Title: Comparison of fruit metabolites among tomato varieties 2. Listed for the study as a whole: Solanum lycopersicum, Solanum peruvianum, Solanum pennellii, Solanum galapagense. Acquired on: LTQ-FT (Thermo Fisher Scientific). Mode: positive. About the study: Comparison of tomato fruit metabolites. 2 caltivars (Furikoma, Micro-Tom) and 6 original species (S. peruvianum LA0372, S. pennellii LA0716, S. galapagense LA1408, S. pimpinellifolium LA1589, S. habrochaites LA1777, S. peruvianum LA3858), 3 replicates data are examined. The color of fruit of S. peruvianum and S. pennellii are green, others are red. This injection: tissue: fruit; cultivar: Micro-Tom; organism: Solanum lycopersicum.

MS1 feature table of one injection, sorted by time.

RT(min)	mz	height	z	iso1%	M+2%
13.64	173.128	1.0e4	-	-	-
13.67	294.264	2.2e4	-	-	-
13.67	607.264	6.3e3	-	-	-
13.67	913.435	5.0e3	-	-	-
13.70	377.041	5.5e4	-	-	-
13.70	325.149	4.9e4	-	-	-
13.70	539.620	1.3e4	-	-	-
13.73	380.148	3.6e4	-	-	-
13.73	517.155	2.0e4	-	-	-
13.73	1118.721	1.6e4	1	71	-
13.73	376.029	1.6e4	-	-	-
13.73	409.110	1.4e4	-	-	-
13.73	195.088	1.2e4	-	-	-
13.73	305.087	1.0e4	-	-	-
13.73	609.239	4.8e3	-	-	-
13.76	206.085	1.5e4	-	-	-
13.76	610.301	6.2e3	-	-	-
13.76	810.446	5.5e3	-	-	-
13.79	388.181	1.8e4	-	-	-
13.79	252.217	1.2e4	-	-	-
13.82	142.097	2.5e4	-	-	-
13.82	208.100	1.5e4	-	-	-
13.82	171.076	1.1e4	-	-	-
13.82	143.118	1.1e4	-	-	-
13.85	540.946	3.3e4	-	-	-
13.85	378.038	2.4e4	-	-	-
13.85	207.159	1.2e4	-	-	-
13.85	224.186	1.0e4	-	-	-
13.88	294.264	2.3e4	-	-	-
13.88	610.294	1.0e4	-	-	-
13.91	609.270	6.7e4	-	-	-
13.91	810.397	3.5e4	-	-	-
13.91	551.351	1.2e4	-	-	-
13.91	376.046	6.8e3	-	-	-
13.91	269.807	6.6e3	-	-	-
13.91	380.041	6.0e3	-	-	-
13.94	540.612	3.9e4	-	-	-
13.94	142.097	2.8e4	-	-	-
13.94	266.232	2.7e4	-	-	-
13.94	376.042	2.3e4	-	-	-
13.94	324.207	1.2e4	-	-	-
13.94	541.281	1.1e4	-	-	-
13.94	540.602	7.6e3	3	94	-
13.97	427.207	2.0e4	-	-	-
13.97	378.026	1.2e4	-	-	-
13.97	224.186	9.1e3	-	-	-
14.00	142.098	2.0e4	-	-	-
14.00	279.159	5.6e3	-	-	-
14.03	378.039	2.2e4	-	-	-
14.03	235.182	2.0e4	-	-	-
14.03	171.076	8.9e3	-	-	-
14.09	812.419	1.0e4	-	-	-
14.15	382.170	5.3e4	-	-	-
14.21	810.372	1.3e4	-	-	-
14.23	331.164	6.1e4	-	-	-
14.23	372.237	4.5e4	-	-	-
14.23	1495.744	3.3e4	-	-	-
14.23	610.209	1.6e4	-	-	-
14.26	518.222	5.6e4	-	-	-
14.35	266.162	4.8e4	-	-	-
14.38	531.315	2.3e4	-	-	-
14.40	378.038	2.5e4	-	-	-
14.40	380.041	7.0e3	-	-	-
14.43	381.035	1.8e4	-	-	-
14.45	531.317	7.3e4	-	-	-
14.45	312.130	6.2e4	-	-	-
14.45	249.206	3.0e4	-	-	-
14.45	209.092	2.3e4	-	-	-
14.45	541.281	1.3e4	-	-	-
14.48	266.164	2.4e4	-	-	-
14.48	1140.652	6.9e3	-	-	-
14.51	469.353	1.9e4	-	-	-
14.51	376.045	1.1e4	-	-	-
14.54	195.088	1.4e4	-	-	-
14.54	811.436	6.6e3	-	-	-
14.54	267.236	6.3e3	-	-	-
14.56	198.185	1.5e4	-	-	-
14.56	207.113	1.5e4	-	-	-
14.56	551.351	1.2e4	-	-	-
14.56	143.118	9.8e3	-	-	-
14.56	142.098	6.7e3	-	-	-
14.56	173.128	6.5e3	-	-	-
14.59	236.184	4.2e4	-	-	-
14.59	142.097	3.4e4	-	-	-
14.59	540.601	6.8e3	-	-	-
14.62	379.038	5.2e4	-	-	-
14.62	294.264	1.9e4	-	-	-
14.62	1101.660	8.3e3	-	-	-
14.62	811.372	5.7e3	-	-	-
14.65	221.092	1.7e4	-	-	-
14.65	1119.725	1.6e4	-	-	-
14.65	792.290	1.4e4	-	-	-
14.65	207.113	1.2e4	-	-	-
14.65	625.275	8.0e3	-	-	-
14.68	249.206	2.9e4	-	-	-
14.68	339.129	1.4e4	-	-	-
14.71	309.998	1.2e4	-	-	-
14.74	302.105	3.2e4	-	-	-
14.74	339.165	1.7e4	-	-	-
14.77	445.104	6.1e4	-	-	-
14.77	984.356	4.0e4	1	34	-
14.77	236.184	3.7e4	-	-	-
14.77	378.040	2.4e4	-	-	-
14.77	432.132	2.3e4	-	-	-
14.77	1495.740	8.8e3	-	-	-
14.77	199.029	6.7e3	-	-	-
14.80	251.139	5.5e4	-	-	-
14.80	470.357	9.6e3	-	-	-
14.83	295.139	7.4e4	-	-	-
14.83	312.165	2.8e4	-	-	-
14.83	812.418	1.1e4	-	-	-
14.83	224.186	1.1e4	-	-	-
14.83	1139.651	9.8e3	-	-	-
14.83	143.118	8.6e3	-	-	-
14.86	810.934	1.2e4	-	-	-
14.86	252.217	1.1e4	-	-	-
14.86	1123.677	9.0e3	-	-	-
14.86	540.604	8.4e3	-	-	-
14.86	217.040	7.3e3	-	-	-
14.89	540.946	3.2e4	-	-	-
14.89	302.196	2.8e4	-	-	-
14.89	363.092	2.6e4	-	-	-
14.89	299.116	2.5e4	-	-	-
14.89	343.106	1.4e4	-	-	-
14.89	819.415	7.2e3	-	-	-
14.93	381.035	1.8e4	-	-	-
14.93	198.185	1.5e4	-	-	-
14.93	609.299	1.1e4	-	-	-
14.96	207.159	1.3e4	-	-	-
14.96	610.294	1.1e4	-	-	-
14.96	810.447	7.1e3	-	-	-
14.99	308.134	1.3e4	-	-	-
14.99	1102.664	7.2e3	-	-	-
15.02	379.038	5.6e4	-	-	-
15.02	517.155	2.1e4	-	-	-
15.02	631.187	1.2e4	-	-	-
15.02	173.128	8.2e3	-	-	-
15.05	236.184	4.2e4	-	-	-
15.05	1118.722	1.8e4	-	-	-
15.08	207.113	8.0e3	-	-	-
15.08	249.203	5.3e3	-	-	-
15.11	525.137	2.1e4	-	-	-
15.14	142.097	3.7e4	-	-	-
15.14	609.291	3.1e4	-	-	-
15.14	469.353	2.0e4	-	-	-
15.14	198.185	1.5e4	-	-	-
15.18	377.041	5.8e4	-	-	-
15.18	822.302	4.3e4	1	35	-
15.18	249.206	3.0e4	-	-	-
15.18	541.281	1.7e4	-	-	-
15.21	609.270	7.1e4	1	38	-
15.21	811.436	5.4e3	-	-	-
15.21	379.042	5.2e3	-	-	-
15.24	394.163	1.8e4	-	-	-
15.27	540.612	3.8e4	-	-	-
15.27	458.159	3.5e4	-	-	-
15.27	235.183	2.0e4	-	-	-
15.27	381.035	1.8e4	-	-	-
15.30	236.184	4.2e4	-	-	-
15.30	279.159	7.9e3	-	-	-
15.33	718.201	5.0e4	1	31	-
15.33	469.353	1.7e4	-	-	-
15.33	309.998	1.1e4	-	-	-
15.33	810.876	8.9e3	-	-	-
15.33	718.185	8.1e3	-	-	-
15.33	380.041	5.2e3	-	-	-
15.36	394.164	5.3e4	1	17	-
15.36	446.148	2.0e4	-	-	-
15.39	171.076	7.8e3	-	-	-
15.39	1120.729	6.2e3	-	-	-
15.44	249.206	3.3e4	-	-	-
15.44	198.185	1.4e4	-	-	-
15.44	811.380	6.3e3	-	-	-
15.47	488.170	5.9e4	1	16	-
15.47	236.184	4.1e4	-	-	-
15.47	239.212	1.1e4	-	-	-
15.47	609.246	5.3e3	-	-	-
15.50	810.397	3.8e4	-	-	-
15.50	235.182	2.2e4	-	-	-
15.53	377.041	5.1e4	-	-	-
15.53	284.207	4.5e4	-	-	-
15.53	256.175	3.1e4	-	-	-
15.53	392.148	2.6e4	-	-	-
15.53	235.178	2.3e4	-	-	-
15.53	391.284	1.1e4	-	-	-
15.59	143.118	1.1e4	-	-	-
15.62	380.114	6.0e3	-	-	-
15.65	142.098	3.9e4	-	-	-
15.65	249.206	3.5e4	-	-	-
15.65	382.029	1.0e4	-	-	-
15.65	1123.676	8.5e3	1	80	-
15.68	380.119	4.7e4	-	-	-
15.68	278.142	1.4e4	-	-	-
15.68	971.365	1.4e4	-	-	-
15.68	401.048	1.3e4	-	-	-
15.68	810.376	1.2e4	-	-	-
15.70	725.176	1.8e4	-	-	-
15.70	541.281	1.5e4	-	-	-
15.70	309.998	1.3e4	-	-	-
15.70	195.088	1.1e4	-	-	-
15.70	612.208	9.3e3	-	-	-
15.70	363.099	9.0e3	-	-	-
15.73	810.900	2.8e4	-	-	-
15.73	378.041	2.3e4	-	-	-
15.73	380.036	9.5e3	-	-	-
15.76	452.206	1.6e4	-	-	-
15.76	565.249	1.2e4	-	-	-
15.76	554.295	1.1e4	-	-	-
15.76	298.186	1.0e4	-	-	-
15.79	236.184	4.3e4	-	-	-
15.79	298.097	4.0e4	-	-	-
15.79	142.098	3.2e4	-	-	-
15.79	499.198	1.6e4	-	-	-
15.79	419.155	1.6e4	-	-	-
15.79	904.244	1.6e4	-	-	-
15.82	198.185	1.5e4	-	-	-
15.82	811.436	6.9e3	-	-	-
15.84	413.142	5.8e4	-	-	-
15.84	379.039	5.2e4	-	-	-
15.84	199.029	9.8e3	-	-	-
15.84	540.602	7.9e3	-	-	-
15.87	499.202	5.2e4	1	24	-
15.87	235.178	2.0e4	-	-	-
15.87	1103.701	1.4e4	-	-	-
15.87	516.228	1.3e4	-	-	-
15.90	377.041	5.4e4	-	-	-
15.90	382.029	1.7e4	-	-	-
15.90	1102.664	6.9e3	-	-	-
15.93	551.853	8.9e3	-	-	-
15.93	236.114	7.9e3	-	-	-
15.98	292.158	3.3e4	-	-	-
15.98	540.947	3.1e4	-	-	-
15.98	355.102	1.6e4	-	-	-
15.98	207.159	1.2e4	-	-	-
15.98	540.604	1.0e4	-	-	-
15.98	811.380	6.0e3	-	-	-
16.01	611.286	2.8e4	-	-	-
16.01	469.354	2.0e4	-	-	-
16.01	905.269	1.5e4	-	-	-
16.04	492.226	2.0e4	-	-	-
16.04	143.118	1.0e4	-	-	-
16.04	217.040	6.7e3	-	-	-
16.07	355.102	3.2e4	-	-	-
16.07	266.233	2.6e4	-	-	-
16.07	541.281	1.7e4	-	-	-
16.10	324.207	1.1e4	-	-	-
16.14	142.098	3.9e4	-	-	-
16.14	235.183	2.4e4	-	-	-
16.17	517.155	7.6e4	1	19	-
16.17	294.264	2.0e4	-	-	-
16.17	517.148	1.5e4	-	-	-
16.17	142.098	4.5e3	-	-	-
16.20	331.139	1.5e4	-	-	-
16.20	198.185	1.2e4	-	-	-
16.23	343.102	2.0e4	-	-	-
16.23	810.432	1.6e4	-	-	-
16.26	688.177	1.9e4	-	-	-
16.26	818.913	1.3e4	2	59	-
16.26	252.217	1.2e4	-	-	-
16.29	325.092	2.6e4	-	-	-
16.32	206.100	6.7e4	-	-	-
16.32	279.159	5.3e3	-	-	-
16.37	593.233	7.6e4	-	-	-
16.40	188.071	5.6e4	-	-	-
16.40	246.119	4.6e4	-	-	-
16.40	453.295	4.5e4	-	-	-
16.40	206.094	2.2e4	-	-	-
16.46	977.278	7.2e4	-	-	-
16.46	401.114	4.3e4	-	-	-
16.46	565.239	2.5e4	-	-	-
16.49	623.245	6.7e4	-	-	-
16.49	328.233	2.6e4	-	-	-
16.49	249.206	2.5e4	-	-	-
16.49	631.272	2.0e4	-	-	-
16.52	142.098	4.4e4	-	-	-
16.55	224.186	1.4e4	-	-	-
16.58	207.149	2.8e4	-	-	-
16.61	627.155	6.8e4	-	-	-
16.61	265.154	5.7e4	-	-	-
16.61	291.180	2.2e4	-	-	-
16.64	450.196	2.5e4	-	-	-
16.64	276.217	2.0e4	-	-	-
16.66	874.254	6.8e4	-	-	-
16.66	336.155	4.5e4	-	-	-
16.66	433.170	3.6e4	-	-	-
16.66	249.206	3.1e4	-	-	-
16.66	403.196	1.6e4	-	-	-
16.69	1103.702	1.1e4	-	-	-
16.72	331.102	7.7e4	-	-	-
16.72	273.170	1.1e4	-	-	-
16.72	810.372	1.0e4	2	88	-
16.72	541.281	1.0e4	-	-	-
16.75	469.354	1.8e4	-	-	-
16.75	360.129	1.5e4	-	-	-
16.75	342.212	1.4e4	-	-	-
16.75	951.374	8.2e3	-	-	-
16.78	325.092	4.5e4	-	-	-
16.78	314.181	1.4e4	-	-	-
16.78	540.604	8.2e3	-	-	-
16.78	380.043	4.5e3	-	-	-
16.81	377.043	3.9e4	-	-	-
16.81	572.143	2.7e4	-	-	-
16.84	539.160	2.8e4	-	-	-
16.84	143.118	9.6e3	-	-	-
16.87	266.233	2.9e4	-	-	-
16.87	392.155	2.1e4	-	-	-
16.87	613.170	1.7e4	-	-	-
16.87	204.087	1.3e4	-	-	-
16.87	377.108	1.2e4	-	-	-
16.87	811.436	6.8e3	-	-	-
16.90	142.097	5.0e4	-	-	-
16.90	385.116	2.5e4	-	-	-
16.90	217.040	5.4e3	-	-	-
16.92	319.151	5.1e4	-	-	-
16.92	236.059	3.9e4	-	-	-
16.92	249.206	2.7e4	-	-	-
16.92	207.159	1.4e4	-	-	-
16.92	435.128	1.4e4	-	-	-
16.95	345.117	2.0e4	-	-	-
16.95	195.088	1.2e4	-	-	-
16.95	810.935	1.1e4	-	-	-
16.95	252.217	1.1e4	-	-	-
16.95	391.284	1.1e4	-	-	-
16.95	1124.683	6.1e3	-	-	-
16.98	467.118	1.6e4	-	-	-
16.98	324.207	9.0e3	-	-	-
17.01	236.059	5.0e4	-	-	-
17.01	729.225	2.9e4	-	-	-
17.01	345.154	1.9e4	-	-	-
17.01	294.264	1.8e4	-	-	-
17.01	171.076	7.1e3	-	-	-
17.04	403.197	2.5e4	-	-	-
17.04	235.178	2.4e4	-	-	-
17.04	457.112	1.6e4	-	-	-
17.04	1119.727	1.3e4	-	-	-
17.04	239.212	1.1e4	-	-	-
17.04	173.129	4.6e3	-	-	-
17.07	321.155	2.6e4	-	-	-
17.07	387.092	2.2e4	-	-	-
17.07	612.208	8.7e3	-	-	-
17.10	376.042	2.5e4	-	-	-
17.10	351.202	1.7e4	-	-	-
17.10	198.185	1.5e4	-	-	-
17.10	541.281	1.3e4	-	-	-
17.13	556.164	1.7e4	-	-	-
17.13	609.299	9.7e3	-	-	-
17.13	379.035	6.3e3	-	-	-
17.15	540.939	6.4e3	-	-	-
17.19	249.206	3.1e4	-	-	-
17.19	463.145	2.7e4	-	-	-
17.19	295.129	2.4e4	-	-	-
17.21	810.435	1.1e4	-	-	-
17.25	142.098	5.1e4	-	-	-
17.28	435.129	6.3e4	-	-	-
17.28	344.228	6.3e4	-	-	-
17.28	325.092	3.9e4	-	-	-
17.28	906.282	3.4e4	-	-	-
17.28	236.114	6.7e3	-	-	-
17.31	549.246	3.9e4	1	23	-
17.31	380.041	4.9e3	-	-	-
17.31	377.047	4.8e3	-	-	-
17.37	785.537	6.3e4	-	-	-
17.37	143.118	1.3e4	-	-	-
17.37	380.037	9.2e3	-	-	-
17.40	1123.680	1.1e4	1	67	-
17.40	199.029	9.6e3	-	-	-
17.40	612.209	9.3e3	-	-	-
17.43	389.217	2.5e4	-	-	-
17.46	345.118	4.1e4	-	-	-
17.46	761.234	2.6e4	-	-	-
17.46	381.036	1.8e4	-	-	-
17.46	487.201	1.7e4	-	-	-
17.46	578.217	1.3e4	-	-	-
17.46	161.106	1.2e4	-	-	-
17.46	610.213	1.1e4	-	-	-
17.46	308.001	1.1e4	-	-	-
17.50	435.129	7.5e4	-	-	-
17.50	979.311	6.3e4	1	54	-
17.50	935.383	5.0e4	1	45	-
17.50	653.208	4.9e4	-	-	-
17.50	491.155	4.6e4	-	-	-
17.50	934.502	4.6e4	-	-	-
17.50	670.235	4.3e4	-	-	-
17.50	489.161	3.2e4	-	-	-
17.50	327.105	2.8e4	-	-	-
17.50	344.132	2.6e4	-	-	-
17.50	973.467	2.5e4	2	121	-
17.50	597.172	2.4e4	-	-	-
17.50	415.082	1.8e4	-	-	-
17.50	435.124	1.7e4	-	-	-
17.52	695.830	4.0e4	2	63	-
17.52	377.105	2.2e4	-	-	-
17.52	294.264	1.9e4	-	-	-
17.52	207.159	1.5e4	-	-	-
17.52	778.356	1.3e4	-	-	-
17.52	1119.731	1.1e4	-	-	-
17.55	142.098	5.0e4	-	-	-
17.55	377.112	1.3e4	-	-	-
17.58	235.179	3.3e4	-	-	-
17.58	378.039	2.6e4	-	-	-
